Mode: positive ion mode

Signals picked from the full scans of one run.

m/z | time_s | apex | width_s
654.620 | 971 | 3.4e1 | 5
587.533 | 971 | 2.6e1 | 9
100.016 | 971 | 2.2e1 | 7
509.484 | 971 | 2.0e1 | 4
313.245 | 972 | 3.1e1 | 5
145.963 | 972 | 2.7e1 | 6
480.452 | 972 | 2.0e1 | 3
217.106 | 972 | 1.5e1 | 4
603.571 | 972 | 4.2e1 | 27
734.752 | 972 | 1.8e1 | 4
652.687 | 973 | 4.6e1 | 6
661.642 | 973 | 4.5e1 | 3
635.636 | 973 | 4.2e1 | 16
556.589 | 973 | 3.4e1 | 5
535.505 | 973 | 3.2e1 | 4
507.466 | 973 | 2.5e1 | 5
571.487 | 973 | 2.1e1 | 6
536.520 | 973 | 5.9e1 | 22
583.616 | 973 | 2.8e1 | 4
621.617 | 974 | 5.7e1 | 15
645.606 | 974 | 4.5e1 | 6
698.676 | 974 | 2.6e1 | 4
103.958 | 974 | 2.4e1 | 7
487.352 | 974 | 1.5e1 | 5
666.691 | 974 | 4.6e1 | 3
617.584 | 974 | 4.4e1 | 6
649.652 | 974 | 4.3e1 | 6
670.628 | 974 | 3.9e1 | 10
555.579 | 974 | 3.0e1 | 10
573.524 | 974 | 2.9e1 | 5
186.986 | 974 | 1.7e1 | 3
633.615 | 975 | 5.7e1 | 17
579.564 | 975 | 5.4e1 | 4
591.571 | 975 | 5.1e1 | 5
537.517 | 975 | 4.4e1 | 18
512.416 | 975 | 2.3e1 | 5
544.499 | 975 | 2.2e1 | 2
145.957 | 975 | 1.7e1 | 15
688.663 | 975 | 4.6e1 | 6
146.982 | 975 | 4.3e1 | 10
551.536 | 975 | 4.3e1 | 11
754.704 | 975 | 1.4e1 | 4
576.553 | 976 | 6.1e1 | 4
664.671 | 976 | 5.9e1 | 7
581.584 | 976 | 5.2e1 | 12
652.670 | 976 | 4.6e1 | 4
601.538 | 976 | 3.6e1 | 5
732.717 | 976 | 3.0e1 | 3
673.649 | 976 | 3.0e1 | 7
111.521 | 976 | 2.8e1 | 12
533.486 | 976 | 2.4e1 | 4
445.323 | 976 | 2.4e1 | 3
699.650 | 976 | 2.4e1 | 11
223.992 | 976 | 1.7e1 | 5
533.362 | 976 | 1.0e1 | 4
642.602 | 976 | 4.5e1 | 5
631.603 | 976 | 4.3e1 | 13
577.556 | 976 | 4.3e1 | 3
139.989 | 976 | 4.1e1 | 6
615.565 | 976 | 3.1e1 | 4
629.586 | 976 | 2.8e1 | 5
531.470 | 976 | 2.2e1 | 3
440.382 | 976 | 1.9e1 | 4
540.549 | 977 | 5.4e1 | 28
406.337 | 977 | 5.4e1 | 31
661.639 | 977 | 4.0e1 | 6
702.693 | 977 | 3.7e1 | 7
696.636 | 977 | 2.6e1 | 5
535.507 | 977 | 2.3e1 | 5
681.698 | 977 | 2.3e1 | 4
141.001 | 977 | 2.3e1 | 8
143.962 | 977 | 4.5e1 | 16
561.525 | 977 | 3.2e1 | 9
313.241 | 977 | 3.0e1 | 6
103.958 | 977 | 2.3e1 | 3
245.887 | 977 | 1.6e1 | 5
457.346 | 977 | 1.5e1 | 4
112.521 | 977 | 1.3e1 | 11
424.378 | 977 | 1.1e1 | 3
553.548 | 978 | 4.6e1 | 6
522.516 | 978 | 3.6e1 | 2
721.711 | 978 | 3.3e1 | 3
519.466 | 978 | 2.8e1 | 4
105.961 | 978 | 1.5e1 | 9
492.449 | 978 | 1.4e1 | 5
674.672 | 978 | 5.9e1 | 5
609.606 | 978 | 5.3e1 | 7
589.555 | 978 | 4.0e1 | 13
520.498 | 978 | 2.8e1 | 5
427.375 | 978 | 1.5e1 | 5
565.552 | 979 | 5.0e1 | 11
563.544 | 979 | 3.2e1 | 6
640.680 | 979 | 2.2e1 | 5
336.330 | 979 | 3.9e1 | 8
510.515 | 979 | 3.6e1 | 10
537.529 | 979 | 3.4e1 | 3
523.510 | 979 | 2.4e1 | 4
504.446 | 979 | 2.3e1 | 4
141.987 | 979 | 2.2e1 | 3
554.574 | 980 | 5.8e1 | 11
